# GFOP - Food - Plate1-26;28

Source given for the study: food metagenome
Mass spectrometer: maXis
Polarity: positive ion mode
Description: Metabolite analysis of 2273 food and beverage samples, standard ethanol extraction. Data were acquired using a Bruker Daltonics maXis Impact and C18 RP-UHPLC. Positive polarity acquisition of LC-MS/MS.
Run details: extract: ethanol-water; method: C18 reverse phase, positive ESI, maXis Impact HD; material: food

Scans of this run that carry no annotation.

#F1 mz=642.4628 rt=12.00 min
309.287:31 447.289:22 640.429:32 640.774:281 642.465:999

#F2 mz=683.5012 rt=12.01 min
117.094:200 313.206:146 380.254:130 389.260:201 409.276:174 438.297:217 447.302:208 467.318:176 467.819:123 496.341:185 496.842:124 505.345:175 525.367:134 615.509:999 616.512:339 679.474:165 681.472:254 681.807:212

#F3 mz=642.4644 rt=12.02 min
115.079:38 309.283:41 639.408:50 639.446:75 640.424:34 640.773:653 642.463:999

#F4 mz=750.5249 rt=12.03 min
117.094:61 157.112:36 175.136:44 309.285:38 323.303:65 389.257:55 505.348:35 615.512:196 616.516:53 686.821:43 747.529:148 747.854:63 747.949:35 748.040:160 748.175:171 748.516:257 748.843:201 750.525:999

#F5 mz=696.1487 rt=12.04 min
117.094:30 186.130:20 380.255:25 389.259:30 409.274:23 447.309:36 467.319:21 475.298:31 554.380:21 583.406:29 641.515:25 680.820:26 681.152:36 681.482:38 693.142:23 693.485:30 694.497:35 696.146:999

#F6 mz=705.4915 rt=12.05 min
87.045:35 115.078:36 185.122:32 309.285:48 641.525:632 642.528:186 686.821:90 687.146:73 687.487:33 690.480:32 701.828:103 702.159:105 702.503:208 702.821:35 703.005:169 703.156:35 703.509:154 705.491:999

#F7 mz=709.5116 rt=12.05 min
309.287:67 641.525:999 642.527:406 643.534:64 686.814:70 687.150:102 687.483:48 687.820:52 705.481:33 705.825:477 706.159:548 706.495:370 706.829:105 707.169:73 707.480:117 707.730:110 707.985:125 709.509:67

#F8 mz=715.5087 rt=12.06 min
157.126:30 158.127:19 175.136:15 177.121:21 309.288:61 310.287:28 643.527:14 644.525:15 690.159:14 696.470:15 711.831:34 712.156:25 712.453:20 712.506:19 712.826:16 713.494:18 713.827:33 715.509:999

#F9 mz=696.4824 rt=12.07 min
87.046:18 115.078:19 117.094:20 389.263:15 409.273:17 417.257:16 447.306:17 467.320:16 475.295:19 481.817:14 525.360:14 680.805:17 681.149:22 681.485:21 693.493:54 693.996:27 694.500:37 696.482:999

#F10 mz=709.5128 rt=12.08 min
309.285:46 641.525:606 642.527:270 643.534:58 686.815:159 687.152:195 687.481:110 687.817:70 705.487:80 705.823:689 706.160:999 706.495:793 706.830:299 707.164:141 707.485:171 707.733:181 707.983:177 709.509:99

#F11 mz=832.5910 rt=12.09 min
101.064:23 157.125:52 309.285:60 813.564:21 813.903:42 814.557:22 828.259:24 828.576:162 828.737:19 828.912:353 829.246:301 829.576:164 829.904:74 830.095:53 830.235:26 830.576:59 830.913:26 832.588:999

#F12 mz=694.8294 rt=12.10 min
87.045:627 115.078:469 409.275:420 438.299:505 447.302:436 467.320:456 475.298:517 554.383:372 612.422:432 680.812:999 681.144:771 681.479:485 691.148:356 691.471:608 692.149:369 692.474:479 692.716:414 692.976:423

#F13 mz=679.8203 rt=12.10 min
117.093:210 157.126:117 175.137:169 351.230:131 371.248:149 380.254:146 389.259:224 409.276:253 438.297:152 447.304:217 467.319:290 496.346:157 563.388:125 615.511:999 616.509:247 676.140:151 676.473:381 676.800:155

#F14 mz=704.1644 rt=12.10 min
115.078:383 175.135:308 186.129:311 309.284:344 387.246:257 389.262:268 417.255:265 445.287:255 475.298:268 505.342:300 641.528:367 687.148:342 700.481:453 700.818:793 701.147:999 701.494:901 701.822:567 702.498:652

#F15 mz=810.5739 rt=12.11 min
117.094:17 157.126:29 175.136:23 186.129:37 233.181:15 309.287:64 389.263:13 570.377:13 641.529:26 806.889:14 807.220:18 807.554:25 807.888:20 808.096:22 808.217:34 808.558:57 808.884:57 810.573:999

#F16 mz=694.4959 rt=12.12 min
115.078:79 117.094:128 157.128:81 309.287:84 389.258:92 417.252:76 475.294:75 533.339:96 554.386:95 670.467:83 680.814:182 681.146:144 681.481:79 690.811:130 691.144:141 691.477:97 692.135:94 694.502:999

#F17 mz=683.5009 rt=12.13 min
117.093:129 186.128:86 380.257:115 389.259:142 409.275:119 438.295:106 447.302:87 467.318:106 496.333:110 505.343:89 525.367:90 615.509:999 616.513:508 679.473:105 680.487:274 680.989:168 681.470:477 681.807:366

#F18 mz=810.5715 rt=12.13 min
117.093:25 157.128:36 175.138:22 186.127:12 244.171:20 309.285:53 310.288:13 641.524:65 642.528:25 806.872:16 807.225:23 807.547:24 807.899:19 808.095:26 808.218:55 808.561:74 808.898:56 810.572:999

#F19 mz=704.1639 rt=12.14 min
115.077:516 117.094:358 157.125:374 175.137:417 309.286:333 389.259:306 417.257:317 447.300:292 505.349:292 554.376:344 641.527:999 690.475:430 700.481:471 700.813:768 701.153:752 701.474:458 701.821:423 702.498:795

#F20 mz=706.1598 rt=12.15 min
115.078:35 117.093:28 175.137:24 389.257:31 409.274:23 447.295:21 641.523:240 642.529:102 690.139:20 690.479:21 702.492:20 703.003:24 703.506:70 703.723:22 704.011:75 704.149:193 704.478:236 706.157:999

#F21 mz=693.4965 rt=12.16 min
87.046:53 157.126:32 175.137:53 309.285:39 417.253:35 447.301:37 525.364:32 591.377:31 680.812:32 681.150:62 681.479:36 689.804:116 690.140:212 690.477:180 690.804:79 691.141:88 691.478:56 693.498:999

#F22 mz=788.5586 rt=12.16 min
99.082:11 115.078:16 117.095:29 157.125:35 309.283:59 310.286:18 784.550:50 784.776:12 784.884:102 785.028:10 785.219:83 785.545:59 785.887:27 786.031:22 786.219:26 786.537:22 786.864:30 788.559:999

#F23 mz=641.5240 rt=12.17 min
283.268:50 638.426:100 639.418:83 641.524:999

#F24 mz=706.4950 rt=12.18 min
115.078:21 117.093:30 186.127:18 389.259:19 409.274:19 438.295:19 447.300:23 641.525:214 642.529:73 679.477:18 690.474:24 703.510:84 703.718:32 704.010:65 704.145:91 704.485:109 704.818:80 706.495:999

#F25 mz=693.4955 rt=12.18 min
87.046:31 117.093:51 175.134:37 233.180:36 309.285:42 389.255:31 447.302:33 505.345:43 680.815:52 681.143:58 681.480:36 689.806:227 690.139:316 690.475:224 690.804:130 691.145:96 691.476:81 693.497:999

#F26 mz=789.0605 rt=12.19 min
99.083:14 117.093:18 157.126:37 184.079:14 309.285:54 310.290:21 784.885:21 785.215:104 785.544:86 785.874:28 786.032:16 786.202:17 786.542:42 786.877:58 787.054:14 787.205:50 787.547:57 789.061:999

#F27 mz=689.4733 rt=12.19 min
99.082:26 157.126:28 309.288:58 310.289:21 685.719:36 685.803:50 685.966:114 686.145:91 686.213:95 686.474:153 686.719:33 686.815:807 686.985:23 687.149:999 687.484:649 687.817:275 689.471:398

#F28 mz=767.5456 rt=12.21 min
101.061:24 117.092:16 157.124:24 175.139:21 186.128:22 309.283:61 714.827:16 745.175:21 763.862:61 764.189:95 764.515:78 764.858:60 765.200:42 765.316:17 765.528:27 765.918:16 766.021:41 767.550:999

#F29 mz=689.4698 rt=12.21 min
117.094:27 157.129:42 309.286:62 674.713:28 685.440:33 685.724:65 685.798:71 685.970:223 686.133:144 686.218:182 686.467:272 686.814:763 686.910:29 686.992:83 687.149:999 687.486:643 687.818:294 689.470:463

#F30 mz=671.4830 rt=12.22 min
117.093:25 157.108:30 157.128:36 309.281:89 310.287:24 429.296:28 668.141:39 668.429:28 668.785:27 669.458:40 669.798:24 669.955:31 671.481:999

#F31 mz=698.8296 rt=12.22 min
117.094:42 380.254:50 389.259:43 409.273:42 438.301:50 674.796:41 681.479:39 695.004:52 695.505:83 695.813:52 695.998:48 696.145:730 696.478:999 696.725:290 696.817:553 696.975:235 697.150:274 697.223:134

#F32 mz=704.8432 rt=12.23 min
117.093:655 175.137:837 380.252:613 389.263:756 409.275:762 438.297:703 447.294:681 467.318:999 496.338:661 505.343:643 525.361:640 554.382:461 563.388:562 621.430:673 641.521:471 679.469:743 685.721:530 701.814:666

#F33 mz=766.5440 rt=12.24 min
99.081:26 117.095:17 157.109:17 157.125:32 186.127:18 309.286:53 310.287:26 706.833:31 745.506:13 762.853:46 763.186:59 763.523:92 763.857:61 764.068:16 764.190:86 764.528:62 764.858:42 766.546:999

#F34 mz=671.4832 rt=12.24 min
117.094:22 157.126:37 309.285:83 310.294:26 429.289:19 487.330:18 668.127:22 668.786:40 669.129:28 669.453:60 669.791:26 669.956:26 671.482:999

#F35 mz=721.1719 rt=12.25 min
115.076:24 175.137:37 313.204:44 389.259:24 505.345:26 685.460:26 696.146:25 696.489:33 700.143:26 718.161:27 718.501:45 718.730:48 718.820:31 718.997:66 719.161:60 719.239:31 719.493:84 721.172:999

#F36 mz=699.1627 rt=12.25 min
117.093:86 157.105:83 380.252:76 389.260:105 409.275:101 438.293:83 447.301:105 505.342:116 554.384:86 695.496:78 696.147:600 696.477:999 696.721:339 696.816:570 696.972:305 697.148:239 697.224:168 697.477:165

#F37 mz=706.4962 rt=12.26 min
117.094:16 175.137:15 380.253:17 389.260:15 409.275:19 438.297:14 447.305:20 467.317:23 496.339:15 525.358:19 679.474:16 703.510:31 703.718:25 703.973:25 704.004:23 704.227:14 704.505:15 706.495:999

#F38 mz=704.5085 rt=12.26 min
117.093:642 175.136:503 186.127:544 233.182:467 380.253:577 389.258:794 409.273:490 438.296:847 438.796:579 447.299:999 467.319:644 525.360:453 554.381:451 563.377:421 621.432:741 701.154:696 701.485:713 701.828:509

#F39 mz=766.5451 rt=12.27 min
99.081:22 117.094:20 157.125:41 175.138:16 309.282:59 706.487:20 706.833:49 707.169:39 707.504:14 762.857:52 763.198:47 763.525:80 763.854:74 764.076:17 764.188:87 764.526:82 764.864:41 766.544:999

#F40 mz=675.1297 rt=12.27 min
117.092:34 157.127:69 309.288:47 447.297:28 655.396:34 671.479:594 671.797:150 671.986:999 672.088:28 672.137:159 672.488:826 672.893:35 672.989:490 673.492:226 675.127:810

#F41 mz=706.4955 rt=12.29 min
186.128:16 371.249:14 389.258:20 409.276:19 438.295:27 447.301:22 467.316:20 496.340:20 505.344:18 554.383:14 563.389:16 621.435:17 679.469:14 703.505:27 703.721:20 703.973:15 704.005:20 706.495:999

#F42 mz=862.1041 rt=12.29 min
117.093:15 157.125:29 215.167:15 309.285:38 310.289:20 706.160:16 706.498:15 706.825:15 808.221:17 808.537:24 808.893:17 827.085:17 859.061:15 859.134:19 859.608:31 860.105:30 860.592:23 862.109:999

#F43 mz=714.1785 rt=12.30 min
101.062:176 200.126:171 371.247:245 409.272:194 700.158:292 700.485:313 710.489:493 710.735:229 710.825:540 710.982:810 711.159:357 711.232:999 711.481:803 711.730:228 711.819:513 711.981:214 712.152:410 712.491:227

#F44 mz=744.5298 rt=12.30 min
157.125:23 233.179:25 309.285:56 389.256:23 600.516:26 676.596:119 677.605:49 720.834:39 721.181:26 724.496:43 724.834:31 725.176:24 740.846:56 741.521:38 742.180:24 742.505:36 742.838:27 744.531:999

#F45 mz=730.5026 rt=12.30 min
117.093:67 686.447:49 705.826:53 706.160:962 706.497:941 706.830:581 707.167:307 707.500:189 709.487:106 709.846:46 710.161:50 715.168:62 727.481:93 727.989:58 728.182:45 728.503:100 728.840:62 730.503:999

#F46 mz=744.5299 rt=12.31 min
99.082:24 117.091:23 157.123:30 309.285:57 310.284:24 676.597:54 677.605:33 706.491:21 724.499:30 724.824:22 725.162:26 740.852:31 741.179:25 741.515:39 741.615:23 742.515:40 742.846:71 744.530:999

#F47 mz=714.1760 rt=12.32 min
117.094:208 417.255:208 700.161:320 700.487:309 701.167:238 710.486:475 710.727:275 710.819:317 710.983:793 711.161:369 711.236:726 711.488:999 711.727:385 711.819:389 711.977:210 712.151:421 712.450:214 712.491:221

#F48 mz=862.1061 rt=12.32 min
157.125:34 175.136:23 186.126:15 309.285:59 706.159:22 706.838:17 802.888:17 808.218:22 858.594:27 858.911:18 859.129:21 859.271:16 859.602:54 859.922:22 860.127:50 860.260:17 860.603:31 862.108:999

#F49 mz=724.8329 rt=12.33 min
685.451:47 706.158:221 706.494:260 706.829:168 707.162:93 721.109:34 721.171:282 721.505:290 721.729:39 721.839:166 721.996:93 722.169:87 722.237:123 722.508:199 722.742:35 723.018:158 723.164:38 724.833:999

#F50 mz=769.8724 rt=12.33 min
117.092:58 157.125:47 447.298:50 706.153:44 706.496:69 715.482:51 715.822:66 716.161:51 739.522:43 766.268:80 766.539:392 766.766:82 767.046:395 767.550:365 767.862:105 768.053:177 768.187:115 769.868:999

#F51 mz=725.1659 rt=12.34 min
685.444:56 706.161:293 706.492:281 706.825:164 707.160:84 707.503:40 709.490:43 709.830:35 721.507:155 721.839:77 721.989:81 722.176:41 722.239:116 722.513:293 722.741:38 723.018:239 723.501:241 725.167:999

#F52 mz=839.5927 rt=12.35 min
99.083:28 157.125:18 175.138:17 309.282:53 310.290:14 706.492:32 783.548:13 784.208:15 784.543:20 804.575:13 835.905:29 836.222:24 836.588:23 837.108:33 837.232:26 837.589:51 837.917:43 839.592:999

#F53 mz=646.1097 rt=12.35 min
117.095:44 309.283:84 642.451:481 642.781:999 643.119:559 643.453:293 643.779:65 643.969:79 646.112:829

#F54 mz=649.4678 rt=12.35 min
309.281:37 645.446:25 645.778:203 646.115:411 646.448:351 646.787:84 647.116:89 647.435:59 647.777:43 649.469:999

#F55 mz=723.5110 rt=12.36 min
157.124:95 309.288:82 510.333:75 706.161:375 706.498:289 706.830:212 709.816:92 710.158:84 719.830:211 720.160:406 720.499:512 720.836:816 721.170:999 721.501:665 721.741:97 721.830:225 721.983:312 723.507:967

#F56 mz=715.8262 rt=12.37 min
87.046:14 117.094:21 175.135:17 186.127:17 309.283:20 417.253:18 447.300:14 467.318:17 475.300:13 496.338:14 533.337:13 554.377:23 583.403:18 612.426:16 700.158:26 700.488:34 713.489:15 715.827:999

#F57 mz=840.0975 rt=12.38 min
117.092:17 157.127:46 186.132:16 233.178:20 309.284:50 310.285:15 706.842:28 716.163:20 784.217:17 788.219:16 818.900:22 836.890:17 837.224:26 837.585:72 837.916:47 838.250:68 838.579:60 840.094:999

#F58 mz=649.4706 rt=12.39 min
337.113:50 645.778:275 646.112:523 646.446:352 646.784:78 647.444:69 647.781:57 649.465:999

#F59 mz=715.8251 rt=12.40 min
99.082:13 115.078:14 200.126:18 409.273:13 417.253:13 438.292:16 447.298:14 467.315:18 525.363:13 533.341:17 612.426:19 641.442:13 699.979:12 700.161:23 700.489:29 700.819:20 713.485:17 715.826:999

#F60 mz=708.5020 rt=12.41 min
705.481:34 705.819:28 706.160:836 706.494:999 706.829:635

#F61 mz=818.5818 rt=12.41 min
99.083:21 117.094:26 157.125:27 233.174:19 309.286:41 706.157:15 706.495:18 706.827:17 798.888:16 815.056:25 815.565:34 815.899:21 816.081:22 816.211:56 816.465:16 816.557:56 816.887:33 818.579:999

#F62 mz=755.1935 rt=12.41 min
117.094:44 175.136:31 389.256:35 706.164:128 706.492:155 706.828:111 722.513:36 734.507:35 751.508:95 751.756:38 752.008:54 752.194:77 752.545:372 752.861:68 753.049:411 753.190:80 753.548:217 755.193:999

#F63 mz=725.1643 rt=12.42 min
99.084:18 115.078:29 387.245:19 389.255:20 706.159:121 706.497:105 706.829:77 707.163:24 707.492:18 709.823:22 721.506:29 721.989:83 722.237:106 722.514:621 722.742:68 723.018:575 723.517:489 725.165:999

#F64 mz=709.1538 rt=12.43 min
705.822:25 706.160:875 706.493:999 706.828:701 707.163:324 707.497:138 709.150:62

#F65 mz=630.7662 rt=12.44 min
627.454:315 627.764:66 627.956:501 628.442:144 628.955:82 630.767:999

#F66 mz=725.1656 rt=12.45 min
115.079:29 387.240:21 533.340:24 685.445:21 706.159:127 706.498:95 706.829:71 707.164:35 709.484:25 710.161:21 721.501:26 721.984:118 722.237:180 722.514:545 722.740:68 723.018:463 723.519:477 725.165:999

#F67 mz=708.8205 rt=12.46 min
705.489:35 705.818:35 706.159:793 706.494:999 706.828:643 707.162:301 708.815:68

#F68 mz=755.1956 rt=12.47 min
175.135:57 186.129:49 447.301:45 706.159:52 706.487:97 706.825:64 711.483:48 735.514:44 751.502:87 751.749:53 752.001:36 752.175:44 752.538:313 752.850:63 753.044:202 753.186:93 753.540:181 755.193:999

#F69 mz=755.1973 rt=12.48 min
175.136:67 309.287:55 409.265:39 706.153:77 706.501:52 706.820:78 722.237:37 722.525:39 734.168:36 751.504:70 751.752:77 752.177:74 752.541:236 752.851:103 753.042:211 753.183:103 753.525:203 755.193:999

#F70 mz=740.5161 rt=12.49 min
175.136:88 371.249:48 605.483:76 715.490:197 715.828:226 716.162:188 716.495:107 722.492:63 736.743:49 737.004:125 737.254:54 737.512:244 737.841:71 738.022:189 738.174:59 738.519:198 738.846:52 740.515:999

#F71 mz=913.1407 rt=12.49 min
115.078:15 157.124:26 177.123:14 309.284:38 833.586:16 856.929:15 857.246:15 857.585:22 857.922:22 910.144:36 910.277:16 910.614:22 910.661:44 910.954:77 911.166:41 911.284:73 911.627:45 913.139:999

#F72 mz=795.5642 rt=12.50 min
117.090:16 157.122:20 184.075:17 309.283:48 513.360:18 740.513:38 743.509:19 743.837:18 769.191:18 791.876:36 792.215:35 792.534:30 792.870:25 793.202:42 793.532:63 793.610:175 793.870:25 795.562:999

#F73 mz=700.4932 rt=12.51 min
117.094:43 175.136:57 186.128:56 389.257:54 409.273:67 438.296:70 438.790:48 447.301:82 467.319:92 505.342:54 525.356:59 554.378:52 583.399:42 631.497:41 679.471:80 680.470:53 698.463:61 700.497:999

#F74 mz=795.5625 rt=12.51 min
99.084:22 309.284:43 740.187:18 740.515:24 740.846:22 743.519:21 769.529:16 769.862:16 791.787:15 791.876:19 792.208:46 792.536:37 792.877:29 793.207:26 793.536:36 793.605:70 793.871:29 795.564:999
